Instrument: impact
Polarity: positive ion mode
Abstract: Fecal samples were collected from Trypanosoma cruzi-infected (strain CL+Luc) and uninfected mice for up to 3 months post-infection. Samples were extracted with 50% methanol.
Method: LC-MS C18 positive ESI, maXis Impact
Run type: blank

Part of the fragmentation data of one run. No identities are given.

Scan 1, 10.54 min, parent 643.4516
90.9833:10 115.0808:10 133.0916:7 158.9692:11 175.1355:10 216.9320:10 226.9541:9 389.2546:11 395.2524:8 424.2741:8 447.2961:7 453.2988:13 496.3290:17 554.3724:9 554.8742:20 612.4144:11 617.4025:17 617.9200:11 640.4073:100 640.9112:76 641.4266:69 641.9171:27

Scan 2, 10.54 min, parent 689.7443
89.0663:6 117.0954:11 158.9698:9 175.1345:7 216.9249:8 226.9579:11 409.2744:10 409.7700:7 438.2910:12 438.7956:6 447.2959:8 467.3084:14 467.8150:8 496.3358:7 505.3402:8 525.3540:9 533.3569:8 547.3582:7 554.3723:11 554.8876:7 577.3782:6 583.3946:7 584.3901:6 605.4042:6 612.4138:8 612.9146:6 686.1201:35 686.4551:77 686.7951:100 687.1357:90 687.4648:55 687.8026:31 687.9679:43 688.1344:9 688.2181:52

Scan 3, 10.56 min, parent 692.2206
117.0971:11 157.1105:6 157.1267:5 175.1381:7 216.9278:10 226.9539:12 351.2268:4 352.9011:6 380.2512:8 389.2523:6 409.2701:6 431.2807:5 438.2856:9 461.2975:6 467.3051:4 496.3305:12 496.8283:5 497.3270:5 525.3479:7 525.8527:5 547.3571:8 548.3613:5 554.3750:6 583.3903:6 606.4067:5 609.3818:6 612.4166:6 613.4083:4 679.4603:5 688.4680:16 688.7203:14 688.9805:7 689.2203:9 689.4521:13 690.4609:9 692.2198:100

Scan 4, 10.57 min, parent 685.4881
87.0515:86 115.0817:36 117.0976:94 157.1244:34 158.9719:44 175.1342:46 216.9257:80 218.9242:36 226.9549:66 233.1801:56 389.2581:33 395.2595:36 402.2636:34 424.2698:36 438.2950:53 438.7949:38 496.3359:62 497.3354:37 505.3312:38 525.3463:57 548.3624:33 554.3811:33 569.3840:37 612.4165:41 621.4055:33 679.4608:66 681.4521:41 681.7208:69 681.9735:100 682.2250:82 683.4519:37 683.9600:60

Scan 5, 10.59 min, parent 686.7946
81.0376:9 87.0508:11 115.0843:7 117.0970:20 175.1381:12 186.1304:11 226.9531:8 233.1800:14 380.2520:8 389.2533:12 409.2708:9 417.2653:7 431.2800:8 438.2876:21 447.2946:9 453.2993:8 461.2985:9 467.3188:9 496.3312:10 505.3295:8 525.3572:10 554.3745:13 583.3914:8 583.9106:7 612.4224:13 621.4219:7 641.4384:8 679.4582:10 686.8002:100

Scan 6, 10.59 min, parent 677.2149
87.0505:14 117.0963:36 175.1383:22 375.2375:14 402.2606:13 409.2680:19 415.9464:15 431.2837:13 438.2956:20 438.7870:16 460.3034:17 467.3018:22 489.3226:20 496.3335:18 496.8300:21 497.3253:17 518.3481:15 525.3505:31 525.8481:17 526.3453:23 547.3676:16 554.3787:27 554.8701:17 555.3611:14 563.3845:13 583.3945:25 641.4347:23 642.4312:18 675.4530:38 677.2143:100

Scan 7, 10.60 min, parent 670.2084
87.0506:22 157.1258:8 158.9688:16 216.9293:9 226.9583:38 342.2201:8 438.2908:8 447.2918:14 475.8008:11 518.3427:13 525.3532:19 554.3774:19 562.3718:9 576.3943:11 591.3868:10 598.9177:9 605.4043:15 621.4129:9 649.4341:10 666.4531:29 666.7087:58 666.9608:52 667.1099:21 667.2025:29 667.4563:38 667.7846:20 668.1122:12 668.4711:16 670.2043:100

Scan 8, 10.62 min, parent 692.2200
99.0892:5 117.0977:12 158.9688:6 186.1326:6 216.9257:7 226.9572:28 233.1805:6 273.1841:7 380.2504:8 403.2636:7 409.2704:7 431.2770:6 438.2906:10 447.2998:8 467.3136:8 490.3118:6 496.3282:8 496.8328:7 525.3495:7 525.8524:6 548.3605:7 554.3655:8 555.3870:6 583.3976:11 612.4178:7 641.4360:7 671.4650:6 679.4423:5 688.4717:18 688.7224:25 688.9737:7 689.2287:7 689.4493:11 690.4615:9 692.2194:100

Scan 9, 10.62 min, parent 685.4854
87.0493:33 117.0960:43 133.0944:25 158.9717:26 186.1279:26 216.9215:45 218.9265:23 226.9565:59 233.1768:34 351.2320:29 389.2521:25 395.2605:40 409.2678:38 445.2977:24 447.2887:26 482.3191:34 482.8208:23 488.3275:28 493.3013:24 496.3391:40 505.3388:30 540.3570:46 547.3662:28 554.3713:40 554.8738:27 555.3663:30 583.3892:36 656.4407:31 661.4568:24 681.4639:23 681.7104:93 681.9624:100 682.2184:52 683.9616:33

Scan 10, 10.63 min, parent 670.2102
87.0514:10 90.9837:10 117.0971:9 158.9692:17 175.1383:5 226.9571:27 313.2043:6 322.2118:5 371.2488:6 409.7740:6 415.9436:6 438.2969:6 447.2875:6 467.3039:8 475.3099:5 475.8125:5 505.3283:6 518.3328:13 525.3572:11 554.3732:8 583.3989:12 583.8892:5 641.4426:6 651.4468:9 666.4597:21 666.7082:29 666.9576:28 667.1168:18 667.2136:12 667.4445:18 667.7856:12 668.4664:10 670.2065:100

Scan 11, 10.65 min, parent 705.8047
87.0510:15 90.9836:5 158.9704:8 200.1260:8 203.1325:5 226.9577:27 261.1784:7 362.9290:8 438.2912:6 475.2885:7 496.3352:7 525.3523:5 525.8530:6 554.3758:5 583.3908:9 612.4186:7 612.9233:6 670.4653:7 670.9603:5 691.9697:6 692.2261:17 692.4704:13 702.7350:16 702.9193:7 702.9753:42 703.2226:69 703.4780:80 703.7256:38 703.9857:23 704.2268:9 705.8020:100

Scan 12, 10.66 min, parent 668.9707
81.0396:6 87.0505:18 90.9857:6 117.0946:10 158.9700:29 175.1411:6 226.9559:49 233.1810:7 351.2301:6 371.2469:8 380.2499:10 417.2653:8 438.2874:8 438.7928:9 447.2981:8 467.8200:6 496.3304:11 496.8418:6 504.3305:8 525.3527:6 525.8594:7 665.8572:6 665.9583:64 666.2100:100 666.3607:8 666.4604:69 666.7128:77 666.7816:9 666.8350:7 666.9564:37 667.1092:19 667.2068:16 667.4576:12

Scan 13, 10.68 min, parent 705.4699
81.0385:7 87.0506:23 157.1255:6 203.1327:6 226.9557:28 233.1800:7 261.1758:5 362.9305:5 389.2527:6 409.2684:6 417.2477:6 438.7928:7 447.2932:6 467.3109:9 554.8855:6 612.4217:6 670.4626:6 670.9617:7 679.4589:7 690.1359:6 691.9630:6 702.4790:9 702.7284:13 702.9742:34 703.2277:65 703.4804:50 703.7316:21 705.4692:100

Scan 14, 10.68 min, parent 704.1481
87.0513:43 117.0957:34 157.1290:21 158.9702:35 173.1037:16 200.1262:21 226.9563:100 373.2430:16 380.2515:33 389.2500:25 409.2710:35 416.2888:17 438.7890:21 447.2921:17 467.3098:17 496.3369:18 525.3459:24 525.8538:29 554.8746:18 670.4597:21 690.4667:25 701.8088:21 702.4877:45

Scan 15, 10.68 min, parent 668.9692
87.0493:6 90.9829:9 99.0855:6 117.0976:13 158.9705:21 175.1402:8 226.9564:56 388.2454:8 409.2688:7 415.9443:7 447.2978:8 453.2877:6 467.3091:9 489.3301:5 496.3327:12 503.3209:6 504.3297:6 525.3593:7 525.8637:7 533.3504:8 554.8734:8 612.4177:6 646.9352:6 665.9577:70 666.1422:7 666.2113:85 666.3096:8 666.4586:100 666.7078:54 666.7648:14 666.9625:24 667.1084:10 667.2112:14 667.4501:18

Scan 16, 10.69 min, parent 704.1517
81.0373:19 87.0512:76 117.0975:35 157.1255:17 158.9670:25 200.1267:20 203.1325:31 226.9564:100 233.1787:17 243.1612:13 261.1765:14 362.9283:15 380.2559:20 389.2553:18 409.2680:22 438.2919:31 438.7875:13 447.2908:22 467.3099:16 496.3308:22 525.3520:33 554.8756:15 568.8782:16 583.3955:22 621.4219:15 670.4554:22 688.2305:22 690.4733:24 690.8154:16 692.4637:16 702.4709:44

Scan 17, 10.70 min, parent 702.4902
87.0506:78 99.0867:30 117.0954:31 157.1270:20 158.9709:36 186.1276:23 200.1230:21 226.9563:100 313.2038:27 400.2686:19 438.7938:26 467.3115:39 489.3233:23 496.3308:35 525.3514:34 533.3340:20 621.4254:26 690.1450:22 698.9564:94 699.2283:35 699.4763:90 699.9794:97 700.4750:22

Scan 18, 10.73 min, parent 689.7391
117.0968:29 157.1091:16 158.9699:15 175.1401:15 216.9257:15 226.9543:35 351.2296:14 380.2498:20 409.2657:19 438.2897:30 438.7847:14 447.2948:22 467.3147:19 467.8154:15 496.3308:33 496.8310:16 497.3241:14 525.3516:26 583.9028:14 606.3970:17 612.4150:23 612.9145:14 621.4214:14 641.9414:17 669.9540:16 670.2063:23 670.4564:28 679.4628:17 686.1241:42 686.4533:27 686.7996:66 687.1369:72 687.4732:78 687.7977:19 687.9670:63 688.2214:100

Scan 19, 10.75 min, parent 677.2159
117.0964:18 157.1089:10 157.1280:10 175.1404:10 313.2036:10 351.2250:10 380.2512:13 389.2495:11 402.2600:13 409.2716:24 410.2633:10 417.2686:10 431.2857:12 438.2951:11 460.3075:13 467.3138:18 467.8093:10 487.3362:12 489.3257:9 496.3309:14 496.8379:17 497.3372:17 525.3528:19 525.8508:16 547.3632:15 554.3732:10 583.3871:14 584.8865:11 612.4081:15 641.9362:13 675.4473:24 677.2159:100

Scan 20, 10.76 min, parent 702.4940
87.0516:25 117.0967:33 158.9704:17 175.1382:22 200.1305:13 203.1323:18 216.9284:14 226.9561:100 255.1619:14 362.9232:13 371.2467:17 380.2444:14 389.2582:19 409.2684:13 430.9149:14 438.2894:23 467.3156:28 473.9802:13 554.3781:17 563.3768:16 669.4341:16 681.9631:23 688.2018:13 690.4618:27 698.9502:38 699.2358:17 699.4680:56 699.9789:43 700.4764:27

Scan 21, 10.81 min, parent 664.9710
81.0394:24 117.0935:40 158.9690:80 175.1370:25 186.1289:31 226.9567:100 233.1779:33 331.2137:25 380.2526:36 389.2554:29 409.2697:19 409.7719:30 417.2683:20 438.2928:30 439.2952:20 447.2964:26 467.3106:57 467.8113:21 475.3099:26 487.3302:21 525.3486:26 525.8503:31 526.3502:23 533.3546:22 533.8554:23 554.3760:58 554.8738:33 583.3928:37 584.3938:18 612.9118:19 661.4579:20 662.4091:24 663.4348:45

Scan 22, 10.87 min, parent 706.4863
87.0510:8 117.0956:7 157.1100:7 158.9710:12 175.1379:8 186.1313:9 216.9287:5 226.9578:31 233.1794:6 313.1990:5 380.2487:5 389.2580:6 409.2727:11 438.2911:5 489.3250:5 496.3327:10 525.3514:9 525.8515:5 545.3646:5 554.3702:6 554.8812:6 583.3883:8 670.4584:6 671.4736:5 679.4528:5 692.2120:6 702.9219:5 702.9760:22 703.2346:21 703.4788:17 703.7248:6 704.4678:12 704.9782:10 706.4814:100

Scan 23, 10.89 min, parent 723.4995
87.0520:98 175.1382:45 186.1284:27 200.1276:30 203.1330:34 216.9291:45 226.9565:100 233.1791:39 341.1994:28 389.2559:27 409.2730:28 447.2998:31 467.3103:80 496.8364:25 505.3357:31 554.3807:40 583.3943:41 592.3802:28 621.4160:26 706.4850:29 706.7399:32 706.9791:35 709.4902:40 709.7480:32 720.4872:37 720.7604:35 720.8318:48 721.1644:37 721.2424:37 721.4980:66 721.8386:27

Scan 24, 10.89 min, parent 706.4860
81.0394:5 87.0499:6 115.0784:7 117.0974:10 157.1294:7 158.9694:16 175.1379:7 186.1292:9 226.9572:26 233.1797:8 267.1821:7 380.2493:13 409.2735:6 409.7793:6 438.2972:9 438.7978:5 447.2944:10 467.3127:5 467.8225:6 496.3324:10 505.3407:6 525.3499:8 583.3928:6 612.9360:7 670.4547:5 679.4687:6 688.4863:5 692.7162:8 702.9833:17 703.2341:30 703.4767:17 703.7318:7 703.9757:6 704.4818:17 704.9745:5 706.4843:100

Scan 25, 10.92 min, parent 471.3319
135.0118:8 216.9337:5 469.3207:6 469.3863:10 471.3316:100

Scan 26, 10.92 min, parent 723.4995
87.0503:100 117.0957:34 145.0910:26 158.9720:45 175.1381:33 203.1330:39 216.9262:62 226.9566:100 261.1758:32 409.2693:27 417.2576:31 468.2972:29 475.2912:47 555.3662:25 642.4335:30 706.4915:47 706.7427:42 706.9767:32 707.2319:29 709.4868:45 709.8181:35 720.7362:27 721.1540:28 721.2421:36 721.5020:46 721.9940:27

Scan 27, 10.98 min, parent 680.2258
158.9696:5 186.1315:6 216.9294:8 226.9554:12 389.2521:5 391.2345:5 429.2855:5 447.2988:6 496.3350:7 525.3584:11 526.3472:7 554.8851:5 555.3578:8 563.3762:6 613.4109:8 641.4342:5 666.2163:8 666.7095:7 671.9557:5 676.8694:5 676.9671:63 677.2125:100 677.3278:8 677.4165:61 677.4644:81 677.7155:42 677.9628:27 678.2224:10 678.4122:38

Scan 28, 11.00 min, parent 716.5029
117.0973:7 157.1278:7 158.9706:9 175.0397:7 175.1355:8 226.9579:7 409.2629:6 431.2828:6 433.2783:7 468.3151:6 497.3255:9 525.3516:8 525.8541:11 526.3434:6 554.8763:9 569.3768:5 583.3934:7 599.4005:5 605.4085:6 612.4210:9 637.4186:7 686.4676:8 695.4631:5 703.2264:5 712.9720:6 713.3058:5 713.4939:73 713.7408:100 713.9074:6 713.9888:65 714.2375:42 714.4933:35 714.7520:15 714.9810:7

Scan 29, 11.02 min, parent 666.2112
87.0504:9 117.0972:8 157.1081:7 158.9700:20 186.1308:10 226.9575:26 351.2279:6 380.2505:11 389.2540:15 409.2762:15 438.2910:23 438.7957:10 447.2964:12 467.3125:10 496.3318:20 496.8362:6 525.3552:12 525.8592:10 554.3724:14 563.3756:8 583.3873:8 583.8962:8 612.4200:8 663.4391:11 664.4327:6 666.2106:100

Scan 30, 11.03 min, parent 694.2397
117.0972:11 216.9271:41 226.9555:62 351.7341:11 380.2434:12 409.2684:15 433.2786:14 438.7915:16 447.2928:14 467.3077:14 496.3358:15 497.3240:11 525.3477:15 554.3712:15 554.8781:16 583.4039:17 584.3883:12 612.4106:20 612.9232:14 676.9492:10 677.4655:13 677.7283:11 681.2034:15 681.4714:10 691.4662:33 691.7220:28 691.9697:58 692.2233:39 692.4763:100 692.7305:40

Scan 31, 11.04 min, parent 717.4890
87.0518:12 117.0970:24 216.9267:12 226.9567:45 243.9473:12 244.1693:11 380.2439:13 381.2471:10 396.2380:9 409.2726:13 431.2787:15 438.2951:16 467.3229:13 512.3285:13 518.8477:11 525.3478:11 525.8575:14 526.3492:10 570.3692:11 576.3790:10 599.3929:10 605.4117:11 613.4058:9 620.4114:10 620.9010:12 621.4086:9 641.4332:13 699.9861:10 702.7401:9 713.7343:36 713.9930:100 714.2362:60 714.4928:41 714.7393:10 715.8220:10 717.4899:93

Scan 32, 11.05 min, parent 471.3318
469.3184:6 469.3832:5 471.3314:100

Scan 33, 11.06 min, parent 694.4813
87.0519:38 90.9834:18 117.0965:27 157.1085:18 158.9709:23 175.1380:29 186.1301:15 216.9266:50 226.9553:100 380.2492:19 380.7507:17 389.2555:24 409.2725:23 438.2923:22 447.2899:19 467.3142:20 496.3333:26 505.3324:22 525.3508:28 554.3805:38 555.3686:19 583.3994:16 583.9061:23 584.3978:16 612.4122:19 641.9401:21 670.4539:18 675.9527:18 677.2145:20 679.4638:17 691.4675:70 691.7391:27 691.9761:86 692.2221:63 692.4766:49 692.7163:15

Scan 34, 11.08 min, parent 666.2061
90.9835:7 117.0979:11 158.9686:12 226.9550:24 233.1798:5 313.1983:5 351.2274:5 380.2478:9 389.2531:8 409.2762:8 409.7743:5 438.2932:6 439.2952:5 467.3118:12 467.8080:8 496.3384:8 496.8371:5 504.3319:5 505.3401:5 525.3552:6 525.8586:5 554.3731:10 554.8703:7 583.3943:5 612.4175:5 621.4187:7 641.4388:5 663.4313:6 664.4209:5 666.2036:100

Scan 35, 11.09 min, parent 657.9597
90.9824:29 158.9695:65 186.1296:28 216.9261:73 226.9569:100 233.1811:33 380.2504:48 409.2658:57 415.9383:30 438.2822:70 445.2845:31 447.2887:30 453.2963:42 467.3051:59 505.3421:29 525.8562:33 554.3708:60 569.8732:29 583.3906:30 641.4429:29 651.4238:30 655.4179:31

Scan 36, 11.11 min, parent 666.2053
90.9814:5 158.9684:15 175.1373:7 226.9564:25 380.2508:6 387.2394:5 389.2542:6 409.2693:14 409.7751:5 438.2930:8 447.2893:7 467.3181:5 467.8131:5 487.3230:4 496.3282:7 497.3325:4 525.3513:15 525.8618:5 554.3717:8 554.8689:7 563.3759:5 583.9013:5 584.4116:7 621.4232:6 641.4312:5 666.2065:100

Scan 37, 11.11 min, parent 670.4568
90.9836:10 117.0989:6 157.1113:5 158.9671:18 206.1448:6 226.9544:29 380.2520:8 389.2601:6 417.2689:8 446.2951:6 467.8130:5 475.8133:7 496.3361:9 496.8434:6 554.3759:9 562.3710:5 583.3929:7 591.3903:5 620.9146:5 627.9519:5 637.4249:6 641.4374:6 646.4251:8 666.9584:24 667.1111:11 667.2060:9 667.4568:39 667.7889:36 668.1187:19 668.4799:7 670.4562:100

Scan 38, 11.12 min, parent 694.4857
87.0509:20 90.9827:16 117.0956:23 157.1058:19 158.9684:20 175.1395:17 216.9266:26 226.9533:100 352.9028:21 389.2553:27 409.2709:31 409.7711:19 438.2906:44 447.2996:31 467.3097:21 467.8087:23 468.3077:20 473.3066:18 496.3330:33 496.8383:16 505.3409:24 525.3508:32 554.3749:29 555.3677:29 563.3782:20 569.3812:17 583.3975:28 583.8994:27 641.4459:18 670.9565:24 671.9471:33 691.4711:57 691.7206:61 691.9745:65 692.2193:47 692.4572:32

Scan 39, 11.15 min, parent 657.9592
80.9543:22 90.9828:39 157.1269:29 158.9706:65 216.9275:100 226.9555:89 380.2521:49 389.2551:23 395.2518:22 409.2658:26 419.2646:21 438.2924:35 477.3021:23 482.3111:24 496.3378:34 505.3293:39 518.3518:23 554.3799:56 569.3716:22 612.9055:23 654.9344:23 655.4350:37

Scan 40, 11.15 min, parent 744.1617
87.0511:32 117.0968:7 158.9696:8 200.1254:7 203.1316:14 216.9238:7 226.9566:7 229.1475:9 247.8314:7 261.1778:8 359.2003:6 417.2526:8 489.3302:7 621.4169:6 706.7263:8 707.2328:7 724.7365:7 725.4822:8 729.4970:6 740.4982:16 740.8481:6 741.4966:7 741.9842:6 742.5034:17 744.1644:100
